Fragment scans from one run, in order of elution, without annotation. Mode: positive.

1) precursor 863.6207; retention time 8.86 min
large (>50%): 200.1639
medium (10-50%): 863.6182
small (<10%): 103.0733; 117.0902; 143.1053; 144.1026; 156.1400; 157.1208; 161.1161; 173.0939; 175.1317; 194.1169; 201.1679; 205.1435; 219.1611; 233.1729; 291.2128; 332.2187; 336.7495; 383.2549; 389.2515; 433.2780; 477.3086; 491.3156; 583.3033; 593.3763; 846.5935; 855.1172

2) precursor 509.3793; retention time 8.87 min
large (>50%): 509.3802
small (<10%): 493.4073; 506.4013

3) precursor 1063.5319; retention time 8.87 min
large (>50%): 227.0825
medium (10-50%): 135.0802; 136.0865; 173.0944; 228.0862; 229.0818; 230.0811; 309.2072; 325.1780; 326.1828; 457.2366; 511.2256; 512.2216; 593.3434; 594.3489; 795.3590; 877.5015
small (<10%): 107.0466; 117.0657; 209.1156; 210.1226; 265.1536; 310.2119; 796.3645; 797.3641; 797.5154; 878.4968; 1063.5364

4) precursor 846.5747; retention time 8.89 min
large (>50%): 843.0899; 843.4901; 843.5959; 844.0979; 846.5797
medium (10-50%): 117.0912; 157.1237; 161.1176; 173.1202; 200.1602; 219.1571; 233.1748; 291.2115; 313.2740; 389.2532; 433.2757; 505.3341; 549.3615; 563.3766; 621.4134; 665.4324; 723.4863; 807.5235; 808.5158; 834.5768; 844.2358; 844.4980; 844.6055

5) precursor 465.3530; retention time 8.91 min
large (>50%): 465.3545
small (<10%): 376.1678; 445.3717

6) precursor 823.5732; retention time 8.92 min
large (>50%): 200.1639
medium (10-50%): 173.1177; 175.1331; 201.1677; 231.1596; 819.5892; 820.5964; 821.0730; 821.5919; 822.0636
small (<10%): 115.0777; 117.0909; 129.0921; 145.1046; 157.1214; 161.1183; 174.1187; 176.1366; 259.2068; 293.2120; 313.2724; 335.2615; 349.2312; 368.2403; 466.8334; 582.4035; 621.4096; 821.4921

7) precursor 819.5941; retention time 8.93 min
large (>50%): 200.1649
medium (10-50%): 201.1676; 819.5953
small (<10%): 115.0745; 156.1390; 175.1324; 389.2534; 621.4128; 802.5656

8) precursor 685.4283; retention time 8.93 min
large (>50%): 685.4283
small (<10%): 101.0623; 115.0759; 117.0905; 135.0779; 159.1016; 161.1166; 177.1136; 180.1166; 181.1204; 215.1236; 219.1576; 230.1510; 233.1767; 255.1826; 277.2015; 292.2351; 313.3112; 330.2049; 351.2318; 445.2773; 489.3040; 535.3401; 536.3505; 593.3801; 612.4036; 665.4440; 683.5365

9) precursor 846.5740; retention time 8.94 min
large (>50%): 843.0931; 843.5929; 844.0929; 846.5731
medium (10-50%): 115.0770; 116.0827; 117.0899; 157.1022; 157.1242; 175.1342; 219.1601; 233.1743; 347.2455; 375.2336; 397.2859; 447.2867; 505.3345; 563.3755; 621.4218; 781.5218; 795.5189; 807.5114; 808.5249; 809.5178; 842.5683; 843.5021; 844.5001; 844.5921

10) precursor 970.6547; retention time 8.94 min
large (>50%): 967.1767; 967.6724; 968.1786; 968.6841; 970.6592
medium (10-50%): 103.0745; 115.0753; 116.0806; 117.0907; 159.1032; 161.1188; 173.1171; 175.1335; 176.1382; 179.1158; 186.1248; 245.1573; 295.2102; 375.2283; 419.2613; 477.3020; 593.4037; 607.4044; 665.4752; 666.4321; 723.5069; 753.4877; 968.7544

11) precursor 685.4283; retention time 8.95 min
large (>50%): 685.4293
small (<10%): 101.0575; 115.0735; 135.0795; 143.1073; 161.1161; 172.1078; 173.1153; 175.1342; 181.1213; 186.1250; 219.1575; 231.1468; 233.1751; 238.1759; 263.1886; 324.2236; 331.2068; 389.2513; 433.2783; 447.2897; 491.3162; 535.3494; 549.3618; 591.3685; 593.3850; 651.4271; 665.4503

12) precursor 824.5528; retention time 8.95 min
large (>50%): 824.5497
medium (10-50%): 173.1181; 175.1317; 200.1648; 201.1686; 219.1634; 231.1556; 261.2170; 328.2403; 335.2562; 563.3762; 821.5928
small (<10%): 115.0736; 123.0896; 157.0989; 161.1164; 168.1240; 186.1204; 205.1462; 233.1771; 262.1959; 277.2027; 397.2675; 447.2895; 564.3764; 611.4617; 621.4222; 679.4613

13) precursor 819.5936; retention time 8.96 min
large (>50%): 200.1648
medium (10-50%): 201.1678; 819.5912
small (<10%): 97.0646; 115.0768; 117.0901; 133.1003; 156.1387; 173.1155; 173.1379; 186.1214; 214.1375; 234.1810; 243.1624; 269.1718; 307.2377; 313.2764; 397.2643; 445.2687; 455.3130; 505.3334; 506.3304; 563.3744; 621.4160; 802.5656; 812.5692; 813.0688; 817.0566

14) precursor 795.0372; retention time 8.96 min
large (>50%): 795.0370
medium (10-50%): 115.0745; 117.0900; 135.0773; 161.1198; 173.1164; 179.1166; 219.1595; 227.0839; 281.1817; 289.1900; 313.2706; 352.2584; 375.2366; 387.2514; 406.3046; 447.2930; 505.3329; 563.3791; 651.4319; 658.4511; 791.4368; 792.0573; 792.5585; 793.0588; 793.4216; 793.4711; 793.5165

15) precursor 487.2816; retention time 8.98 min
large (>50%): 487.2797
medium (10-50%): 485.3790
small (<10%): 172.0946; 239.1043; 254.0984

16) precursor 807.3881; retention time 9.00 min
large (>50%): 415.1906
medium (10-50%): 116.0532; 172.1164; 416.1919; 417.1867
small (<10%): 173.1188

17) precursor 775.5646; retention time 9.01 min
large (>50%): 200.1652
medium (10-50%): 201.1679; 772.5224; 773.0259; 775.5657
small (<10%): 144.1019; 156.1400; 758.5414; 759.5451; 773.5303; 774.0300

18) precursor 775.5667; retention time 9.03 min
large (>50%): 200.1652; 775.5585
medium (10-50%): 201.1679; 772.5222; 773.0248; 773.5251
small (<10%): 133.0860; 156.1378; 172.1163; 231.1482; 233.1849; 277.2142; 758.5403; 759.5462; 760.5401; 774.0305

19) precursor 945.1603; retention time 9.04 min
large (>50%): 945.1631
medium (10-50%): 101.0587; 115.0756; 117.0893; 143.1063; 147.1039; 157.1233; 159.1035; 161.1161; 173.1150; 175.1311; 178.1054; 219.1613; 233.1767; 237.1722; 277.2000; 351.2372; 389.2484; 415.1913; 433.2787; 505.3321; 535.3498; 549.3519; 607.4141; 665.4465; 825.5500; 942.6761; 943.1753

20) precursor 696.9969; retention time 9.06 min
large (>50%): 415.1886
medium (10-50%): 116.0504; 117.0901; 145.0836; 161.1163; 172.1150; 173.1198; 175.1304; 186.1227; 215.1439; 233.1741; 273.1633; 277.1991; 416.1913; 417.1827; 447.2920; 447.3355; 505.3392; 549.3669; 607.4020; 621.4219; 637.4017; 651.4174; 676.3494; 688.4888; 688.9899; 694.5174; 696.9957

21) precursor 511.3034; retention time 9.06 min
large (>50%): 511.3043
medium (10-50%): 509.3855
small (<10%): 117.0938; 136.0810; 175.1389; 208.1356; 411.3715

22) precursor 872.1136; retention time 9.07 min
large (>50%): 173.1165; 872.1166
medium (10-50%): 113.0584; 115.0743; 117.0906; 137.1058; 157.1214; 175.1328; 179.1149; 219.1583; 233.1753; 389.2515; 415.1880; 415.2652; 416.1915; 447.2912; 448.2926; 505.3333; 563.3755; 564.3859; 607.3952; 621.4234; 666.4503; 667.4019; 679.4539; 869.5224; 869.6282; 870.1436

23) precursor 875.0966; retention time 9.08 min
large (>50%): 875.0958
medium (10-50%): 115.0744; 117.0925; 161.1171; 173.1181; 219.1573; 415.1854; 505.3316; 549.3634; 679.4641; 872.1177; 872.4998; 872.6102; 873.1136; 873.5059
small (<10%): 101.0621; 138.1015; 175.1297; 186.1266; 208.1355; 233.1766; 291.2194; 389.2409; 491.3195; 564.3736; 604.9413; 665.4392; 667.3976

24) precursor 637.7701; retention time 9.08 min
large (>50%): 117.0910; 147.1023; 157.1215; 219.1601; 491.3186; 492.3133; 549.3582; 607.4016
medium (10-50%): 115.0753; 161.1157; 173.1181; 179.1170; 199.1313; 206.1406; 208.1356; 215.1435; 233.1703; 253.1455; 265.1754; 266.1754; 389.2483; 415.2691; 447.2942; 505.3344; 561.3628; 563.3670; 593.3865; 637.7735

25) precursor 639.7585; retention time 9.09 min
large (>50%): 389.2520; 433.2759; 505.3359; 639.7568
medium (10-50%): 117.0914; 143.1073; 161.1177; 175.1331; 186.1232; 203.1474; 219.1559; 233.1720; 265.1787; 375.2342; 447.2931; 477.2991; 491.3245; 506.3377; 535.3475; 549.3600; 563.3716; 593.3867; 607.4008; 608.4085; 621.4160; 632.7586; 637.4217; 637.7651

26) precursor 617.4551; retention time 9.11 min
large (>50%): 617.4600
medium (10-50%): 115.0765; 161.1166; 173.1189; 175.1341; 186.1222; 231.1606
small (<10%): 101.0786; 103.0751; 117.0884; 130.0977; 135.0799; 137.1047; 171.1004; 197.1090; 201.1298; 218.1471; 233.1726; 259.1898; 273.1827; 291.2173; 339.0358; 353.2522; 395.7897; 503.3204; 505.3261; 550.3624; 605.3803

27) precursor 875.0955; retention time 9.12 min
large (>50%): 875.0941
medium (10-50%): 115.0765; 117.0933; 161.1169; 173.1173; 175.1345; 375.2372; 389.2500; 872.1124; 872.6139; 873.1158
small (<10%): 162.1207; 172.1134; 186.1220; 231.1577; 233.1712; 415.1885; 433.2745; 447.2933; 505.3372; 549.3572; 563.3712; 564.3812; 607.4034; 621.4193; 863.5902; 872.5033; 873.5347

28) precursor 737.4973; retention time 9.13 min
large (>50%): 737.5016
medium (10-50%): 103.0751; 117.0914; 161.1200; 175.1346; 186.1201; 233.1727; 244.1652; 273.1897; 277.2030; 296.1983; 321.7383; 331.2039; 375.2342; 389.2583; 447.2898; 491.3185; 559.4404; 561.3600; 665.4382; 730.1445; 733.4001; 733.5289; 734.4078; 735.1540; 735.4120; 735.5062; 735.8257

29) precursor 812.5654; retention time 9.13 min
large (>50%): 415.1869; 416.1903; 417.1859
medium (10-50%): 108.0840; 113.0613; 115.0751; 117.0898; 143.1084; 161.1159; 172.1149; 173.1167; 175.1318; 184.0728; 233.1754; 244.1675; 273.1851; 286.2104; 310.2016; 343.7546; 368.2470; 418.1815; 445.2714; 447.2940; 549.3582; 561.3611; 563.3741; 651.4175; 808.5231

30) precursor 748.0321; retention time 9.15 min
large (>50%): 117.0904; 748.0316
medium (10-50%): 108.0866; 115.0743; 145.1212; 157.1054; 157.1203; 161.1175; 175.1337; 176.1385; 186.1226; 219.1586; 233.1737; 237.1609; 244.1633; 259.1780; 262.1955; 277.1985; 303.2160; 389.2522; 415.1899; 433.2788; 447.2894; 505.3329; 563.3732; 621.4171; 745.5473; 746.0573

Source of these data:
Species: Cyanobacteria
Mass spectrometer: maXis
Dataset: Cyanobacteria Plate 32 33 34
